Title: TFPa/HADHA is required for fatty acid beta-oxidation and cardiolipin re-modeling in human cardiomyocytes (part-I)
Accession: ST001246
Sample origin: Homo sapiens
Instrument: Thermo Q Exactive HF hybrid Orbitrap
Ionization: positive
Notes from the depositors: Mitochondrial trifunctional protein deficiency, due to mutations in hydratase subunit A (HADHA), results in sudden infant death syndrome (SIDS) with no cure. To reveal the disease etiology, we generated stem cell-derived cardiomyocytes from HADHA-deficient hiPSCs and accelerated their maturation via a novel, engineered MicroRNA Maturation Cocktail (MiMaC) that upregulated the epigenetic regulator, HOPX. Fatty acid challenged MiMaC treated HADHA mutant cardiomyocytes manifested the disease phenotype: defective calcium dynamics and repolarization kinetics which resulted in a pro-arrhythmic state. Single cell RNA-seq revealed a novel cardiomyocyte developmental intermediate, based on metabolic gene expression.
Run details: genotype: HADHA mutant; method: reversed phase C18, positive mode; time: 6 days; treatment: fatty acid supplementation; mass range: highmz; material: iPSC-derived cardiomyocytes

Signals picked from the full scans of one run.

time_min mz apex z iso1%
8.86 1522.4075 5.1e4 - -
8.88 1472.1748 3.2e5 1 99
8.88 1431.9639 1.7e5 - -
8.88 1511.0623 1.5e5 - -
8.88 1428.9772 8.5e4 - -
8.88 1488.4285 8.3e4 - -
8.89 1497.0458 3.5e5 1 33
8.89 1518.0253 2.4e5 1 76
8.89 1467.2812 2.2e5 1 91
8.89 1450.2515 2.1e5 1 89
8.89 1553.1060 1.8e5 - -
8.89 1469.1119 1.8e5 - -
8.89 1472.2379 1.6e5 2 114
8.89 1523.0682 1.4e5 1 77
8.90 1510.4120 1.4e5 - -
8.90 1499.4169 1.3e5 1 87
8.90 1512.9163 2.2e5 - -
8.90 1483.9508 2.1e5 - -
8.90 1786.2187 1.9e5 1 121
8.90 1509.0451 1.3e5 1 118
8.90 1524.9041 1.1e5 - -
8.91 1551.0970 2.8e5 1 117
8.91 1432.9727 1.8e5 1 57
8.91 1525.0766 9.9e4 - -
8.91 1579.8857 8.2e4 - -
8.91 1510.9135 3.0e5 - -
8.91 1501.9161 2.0e5 2 158
8.91 1572.0549 5.3e4 - -
8.92 1513.4172 3.2e5 1 63
8.92 1483.4493 2.3e5 1 51
8.92 1479.9422 1.5e5 - -
8.92 1542.3980 1.1e5 - -
8.92 1543.8974 9.8e4 - -
8.92 1564.8978 7.9e4 - -
8.92 1453.8878 4.5e4 - -
8.92 1501.4138 3.7e4 - -
8.93 1484.9521 9.3e4 - -
8.93 1521.8957 7.3e4 - -
8.94 1449.8097 7.8e4 - -
8.94 1532.3994 5.1e4 - -
8.94 1542.9008 1.2e5 - -
8.94 1520.8926 1.1e5 - -
8.94 1583.9088 8.8e4 - -
8.94 1553.3908 8.0e4 - -
8.94 1549.8834 7.0e4 1 137
8.94 1641.8729 6.0e4 - -
8.94 1434.9513 5.1e4 - -
8.94 1579.3725 4.8e4 - -
8.94 1550.3934 5.1e4 2 186
8.94 1581.3751 4.6e4 - -
8.95 1496.4495 2.0e5 - -
8.95 1613.8820 8.1e4 1 106
8.95 1610.8442 4.5e4 - -
8.95 1627.8279 4.0e4 1 109
8.95 1662.3271 3.4e4 - -
8.95 1544.9001 1.9e5 2 168
8.95 1521.4017 1.1e5 1 67
8.95 1584.9077 9.9e4 - -
8.95 1543.3980 9.8e4 1 66
8.95 1511.4131 9.7e4 2 168
8.95 1689.7991 7.7e4 1 91
8.95 1571.3785 7.5e4 2 153
8.95 1525.4139 7.2e4 - -
8.95 1603.3613 6.9e4 2 135
8.95 1533.3991 6.4e4 2 135
8.95 1547.8922 6.2e4 1 44
8.95 1565.4015 6.2e4 2 97
8.95 1563.3875 6.1e4 - -
8.95 1633.3449 5.9e4 2 295
8.95 1600.3800 5.4e4 - -
8.95 1527.8886 5.4e4 - -
8.95 1625.8342 3.8e4 - -
8.96 1513.9232 2.7e5 - -
8.96 1634.8434 1.7e5 1 76
8.96 1451.1952 1.3e5 - -
8.96 1567.8688 1.1e5 1 81
8.96 1589.8650 1.1e5 1 71
8.96 1555.4064 9.3e4 2 99
8.96 1411.9626 9.1e4 1 75
8.96 1616.3717 9.0e4 1 106
8.96 1531.8988 8.4e4 - -
8.96 1594.8800 7.9e4 - -
8.96 1629.8420 7.8e4 1 73
8.96 1645.8485 7.7e4 - -
8.96 1469.2263 6.9e4 - -
8.96 1535.9082 6.8e4 - -
8.96 1428.9865 6.8e4 1 125
8.96 1643.8707 6.4e4 - -
8.96 1433.9482 6.1e4 - -
8.96 1523.9032 6.0e4 2 130
8.96 1592.3644 5.4e4 2 105
8.96 1580.3720 5.2e4 2 115
8.96 1552.3907 5.0e4 2 187
8.97 1574.3833 1.6e5 1 136
8.97 1631.8420 1.6e5 1 125
8.97 1585.3804 9.4e4 - -
8.97 1553.8975 7.3e4 1 134
8.97 1561.8729 7.1e4 - -
8.97 1556.8994 5.9e4 - -
8.97 1662.8508 5.7e4 1 130
8.97 1676.3284 5.1e4 - -
8.97 1643.3437 4.3e4 - -
8.97 1564.3930 5.3e4 - -
8.97 1612.8569 4.6e4 2 139
8.97 1497.4551 4.5e4 - -
8.97 1614.3683 4.4e4 2 194
8.97 1562.3812 4.1e4 - -
8.97 1582.3748 4.0e4 - -
8.97 1621.3551 3.7e4 1 151
8.98 1508.9591 1.3e5 - -
8.98 1526.4261 1.2e5 2 113
8.98 1595.8785 7.2e4 - -
8.99 1560.4183 8.1e4 - -
8.99 1606.8766 4.6e4 - -
8.99 1664.8335 4.4e4 - -
8.99 1670.8214 3.5e4 - -
8.99 1661.3383 3.4e4 - -
8.99 1558.4133 1.8e5 - -
8.99 1570.3985 3.6e4 - -
8.99 1615.3644 3.5e4 - -
8.99 1617.8720 1.1e5 1 74
8.99 1567.4075 4.7e4 - -
8.99 1713.8036 4.0e4 - -
8.99 1564.1000 3.9e4 - -
8.99 1608.3751 3.7e4 1 72
8.99 1725.8338 3.7e4 - -
8.99 1643.3619 3.3e4 1 89
9.00 1632.3566 3.7e4 - -
9.00 1677.3277 3.3e4 - -
9.00 1528.9339 2.3e5 2 170
9.00 1514.9342 1.4e5 - -
9.00 1600.4003 7.7e4 1 139
9.00 1527.4273 7.1e4 2 120
9.00 1562.8850 5.9e4 - -
9.00 1451.0797 5.5e4 - -
9.00 1634.3473 5.3e4 1 74
9.00 1467.2150 4.5e4 - -
9.00 1547.9099 4.5e4 - -
9.00 1638.8640 4.3e4 - -
9.00 1622.8592 4.3e4 - -
9.00 1548.4108 4.2e4 - -
9.00 1675.3305 4.1e4 2 168
9.00 1625.3545 3.9e4 1 99
9.00 1583.3841 3.7e4 - -
9.00 1747.7703 3.7e4 1 131
9.00 1757.7955 3.5e4 1 78
9.00 1672.8279 3.4e4 1 119
9.00 1580.4003 3.4e4 2 105
9.00 1657.3527 3.3e4 1 130
9.01 1599.9010 2.9e5 1 123
9.01 1519.4476 2.8e5 1 70
9.01 1508.4557 2.5e5 1 28
9.01 1558.9159 2.5e5 1 58
9.01 1559.4157 1.9e5 - -
9.01 1658.8620 1.7e5 1 99
9.01 1456.0109 1.5e5 1 51
9.01 1557.9118 1.4e5 - -
9.01 1536.9284 1.2e5 1 75
9.01 1515.4334 1.0e5 - -
9.01 1615.8741 9.8e4 1 128
9.01 1593.8768 9.5e4 - -
9.01 1590.4335 8.7e4 1 128
9.01 1525.9205 8.7e4 - -
9.01 1718.8182 8.7e4 1 75
9.01 1716.8191 8.2e4 - -
9.01 1583.9235 7.7e4 - -
9.01 1439.9852 7.5e4 - -
9.01 1584.3835 6.3e4 - -
9.01 1556.4079 6.2e4 1 54
9.01 1646.3490 6.1e4 2 111
9.01 1585.8991 5.7e4 - -
9.01 1655.8413 5.7e4 1 109
9.01 1592.8677 5.6e4 - -
9.01 1676.8316 5.6e4 1 75
9.01 1639.8941 5.5e4 - -
9.01 1684.8766 5.3e4 - -
9.01 1629.3790 5.2e4 2 179
9.01 1620.8776 5.1e4 - -
9.01 1663.3257 5.1e4 - -
9.01 1734.7899 5.1e4 - -
9.01 1568.4108 5.0e4 1 96
9.01 1539.4282 5.0e4 2 110
9.01 1644.8596 4.9e4 - -
9.01 1494.1808 4.9e4 - -
9.01 1652.8275 4.8e4 1 132
9.01 1535.4106 4.7e4 2 267
9.01 1704.8119 4.7e4 1 71
9.01 1597.3903 4.7e4 2 153
9.01 1778.7775 4.6e4 1 88
9.01 1681.8276 4.5e4 - -
9.01 1563.0974 4.4e4 - -
9.01 1711.7928 4.4e4 1 88
9.01 1493.2365 4.3e4 1 96
9.01 1750.7575 4.1e4 - -
9.01 1709.7905 4.1e4 - -
9.01 1609.9228 4.1e4 1 103
9.01 1687.3277 3.9e4 1 87
9.01 1607.3746 3.7e4 - -
9.01 1586.3884 3.6e4 2 297
9.01 1762.7755 3.6e4 - -
9.01 1730.8018 3.5e4 - -
9.01 1577.1110 3.5e4 1 95
9.01 1697.8258 3.4e4 - -
9.01 1669.8222 3.3e4 - -
9.01 1542.4437 1.6e5 1 68
9.01 1596.8868 6.8e4 1 106
9.01 1688.8201 5.6e4 - -
9.01 1581.8949 4.2e4 - -
9.01 1686.8645 3.8e4 1 141
9.01 1668.8807 3.5e4 - -
9.01 1619.3754 3.5e4 2 150
9.02 1618.8832 4.4e4 - -
9.02 1739.8100 4.3e4 - -
9.02 1701.8289 4.2e4 - -
9.02 1521.4710 9.6e4 - -
9.02 1570.9145 5.0e4 2 211
9.02 1777.7718 4.6e4 - -
9.02 1640.8979 3.7e4 - -
9.02 1664.3323 3.6e4 - -
9.02 1596.4173 3.4e4 - -
9.02 1743.8301 3.7e4 - -
9.03 1657.8568 1.4e5 - -
9.03 1544.9596 1.1e5 - -
9.03 1715.8132 9.2e4 - -
9.03 1775.7765 6.7e4 1 80
9.03 1623.8583 4.5e4 1 87
9.03 1703.8257 4.3e4 - -
9.04 1717.8168 1.1e5 - -
9.04 1685.8809 4.5e4 - -
9.04 1705.8026 3.3e4 1 82
9.04 1744.8255 3.3e4 - -
9.04 1677.3385 3.3e4 1 82
9.04 1679.8340 3.3e4 - -
9.04 1437.9798 1.5e5 1 89
9.04 1459.9631 1.3e5 1 88
9.04 1662.8635 5.8e4 - -
9.04 1688.8404 4.6e4 - -
9.04 1753.7717 3.6e4 1 70
9.04 1801.7804 3.5e4 - -
9.04 1390.9732 3.4e4 1 78
9.04 1749.7545 4.6e4 - -
9.07 1395.9305 3.4e4 - -
9.07 1373.9501 3.8e4 - -
9.09 1547.9821 5.8e4 - -
9.10 1467.9236 7.5e4 - -
9.10 1625.9128 4.3e4 1 149
9.12 1465.9129 1.1e5 1 75
9.12 1567.9652 1.0e5 1 86
9.12 1683.8692 4.1e4 1 115
9.12 1523.8725 4.0e4 1 75
9.12 1544.4653 3.4e4 - -
9.12 1523.9944 3.0e5 1 88
9.12 1519.0358 2.9e5 - -
9.12 1421.9468 2.9e5 1 81
9.12 1399.9651 2.7e5 - -
9.12 1416.9917 2.6e5 - -
9.12 1545.9821 1.5e5 1 85
9.12 1504.0171 1.2e5 1 34
9.12 1401.9721 1.1e5 1 41
9.12 1443.9247 1.1e5 1 97
9.12 1418.9996 1.0e5 1 33
9.12 1627.9238 5.9e4 1 56
9.15 1669.7993 5.1e4 - -
9.15 1562.3837 3.7e4 - -
9.16 1400.9690 2.6e5 - -
9.16 1417.9957 2.3e5 - -
9.16 1549.8850 2.2e5 1 97
9.16 1481.9390 1.5e5 2 96
9.16 1492.4320 1.3e5 - -
9.16 1470.4431 1.3e5 - -
9.16 1607.8405 1.1e5 1 89
9.16 1485.8966 6.8e4 1 87
9.16 1521.3908 5.8e4 - -
9.16 1463.9218 5.4e4 - -
9.16 1665.7943 5.3e4 1 92
9.16 1551.3875 4.9e4 - -
9.16 1650.8269 4.6e4 1 82
9.16 1580.8612 4.5e4 - -
9.16 1670.8064 4.5e4 - -
9.16 1547.8837 4.4e4 1 64
9.16 1532.8876 4.0e4 2 107
9.16 1458.4265 3.6e4 1 106
9.16 1609.3436 3.6e4 - -
9.16 1478.9144 3.6e4 2 146
9.16 1568.8461 3.4e4 - -
9.16 1468.4301 3.3e4 2 210
9.17 1553.8968 6.4e4 - -
9.17 1579.8728 4.6e4 - -
9.17 1664.8289 4.4e4 - -
9.17 1471.4483 8.1e4 - -
9.17 1488.9207 5.0e4 - -
9.17 1550.3815 4.4e4 - -
9.17 1580.3618 3.5e4 - -
9.18 1559.9229 8.9e4 - -
9.18 1565.3999 7.9e4 - -
9.18 1522.4042 7.8e4 - -
9.18 1575.3922 6.2e4 - -
9.18 1622.8492 5.9e4 - -
9.18 1752.7699 4.2e4 - -
9.18 1749.7731 4.0e4 - -
9.18 1630.8449 3.8e4 - -
9.19 1520.0411 2.4e5 1 42
9.19 1530.4400 1.1e5 - -
9.19 1480.9298 9.8e4 2 156
9.19 1563.3894 9.6e4 2 125
9.19 1589.4003 7.4e4 - -
9.19 1560.4097 6.7e4 - -
9.19 1648.3553 5.6e4 1 84
9.19 1648.8752 5.5e4 - -
9.19 1670.8246 4.8e4 1 58
9.19 1677.8358 4.1e4 - -
9.19 1623.3539 3.9e4 1 85
9.19 1663.8440 3.6e4 - -
9.19 1654.8339 3.4e4 - -
9.19 1685.7914 3.4e4 - -
9.19 1582.8741 3.4e4 - -
9.19 1591.3612 3.4e4 - -
9.19 1693.3150 3.3e4 - -
9.19 1494.4443 3.5e5 1 79
9.19 1634.8586 1.5e5 1 134
9.19 1552.4009 7.6e4 - -
9.19 1472.4580 6.5e4 1 70
9.19 1581.3720 5.2e4 - -
9.19 1532.9100 4.3e4 - -
9.19 1696.8161 3.8e4 - -
9.19 1627.8392 3.6e4 1 141
9.19 1620.3765 3.4e4 2 153
9.19 1538.9125 3.4e4 1 134
9.20 1504.9354 2.9e5 2 116
9.20 1482.9514 2.7e5 2 134
9.20 1577.3996 1.8e5 - -
9.20 1533.9083 1.5e5 2 101
9.20 1562.8860 1.1e5 1 113
9.20 1606.8768 8.6e4 - -
9.20 1546.4139 8.0e4 - -
9.20 1618.8818 7.7e4 1 75
9.20 1464.9231 7.7e4 - -
9.20 1565.8968 7.5e4 - -
9.20 1555.9061 7.0e4 1 96
9.20 1501.9176 6.3e4 2 183
9.20 1566.4067 6.2e4 - -
9.20 1528.9011 5.9e4 - -
9.20 1592.3653 5.6e4 2 129
9.20 1525.9044 5.1e4 - -
9.20 1543.4244 5.0e4 - -
9.20 1636.3551 4.8e4 - -
9.20 1554.4020 4.6e4 - -
9.20 1528.0159 4.2e4 1 76
9.20 1652.8343 3.9e4 2 104
9.20 1458.9494 3.4e4 - -
9.20 1513.0806 3.4e4 1 95
9.20 1522.9062 9.3e4 - -
9.20 1498.4580 6.6e4 - -
9.20 1514.4248 6.1e4 - -
9.20 1480.4356 6.1e4 - -
9.20 1584.3778 4.7e4 1 93
9.20 1603.3708 4.6e4 - -
9.20 1643.8764 4.0e4 - -
9.20 1551.0081 3.4e4 - -
9.21 1544.4136 1.2e5 - -
9.21 1581.8831 5.9e4 - -
9.21 1521.4646 4.8e4 - -
9.22 1491.4370 8.2e4 - -
9.22 1544.9145 1.1e5 1 73
9.22 1595.8796 9.2e4 - -
9.22 1523.9011 8.5e4 - -
9.22 1529.9128 6.3e4 - -
9.22 1604.3711 5.9e4 - -
9.22 1516.4390 1.8e5 - -
9.22 1553.1156 1.6e5 - -
9.22 1503.9237 1.3e5 2 158
9.22 1475.0731 1.0e5 - -
9.22 1566.4026 7.7e4 - -
9.22 1458.0064 6.5e4 - -
9.22 1542.9169 6.0e4 - -
9.22 1574.3881 5.9e4 - -
9.22 1511.0633 5.1e4 - -
9.23 1484.9638 1.9e5 1 97
9.23 1493.4420 1.7e5 - -
9.23 1474.1884 1.6e5 1 87
9.23 1789.2413 1.1e5 - -
9.23 1486.4660 1.0e5 1 48
9.23 1591.8855 9.9e4 - -
9.23 1433.9827 9.7e4 - -
9.23 1500.4256 8.9e4 1 81
9.23 1556.4147 8.8e4 - -
9.23 1536.4165 6.9e4 - -
9.23 1569.4075 6.0e4 - -
9.24 1569.8807 9.1e4 - -
9.24 1490.4410 5.8e4 - -
9.24 1587.8618 5.0e4 - -
9.24 1548.4216 3.1e5 1 42
9.24 1539.0968 2.9e5 1 91
9.24 1452.2024 2.7e5 1 87
9.24 1469.2320 2.6e5 1 98
9.24 1485.4691 2.4e5 - -
9.24 1475.1438 2.3e5 - -
9.24 1441.9968 1.1e5 - -
9.24 1531.9151 1.0e5 - -
9.24 1470.3004 9.6e4 - -
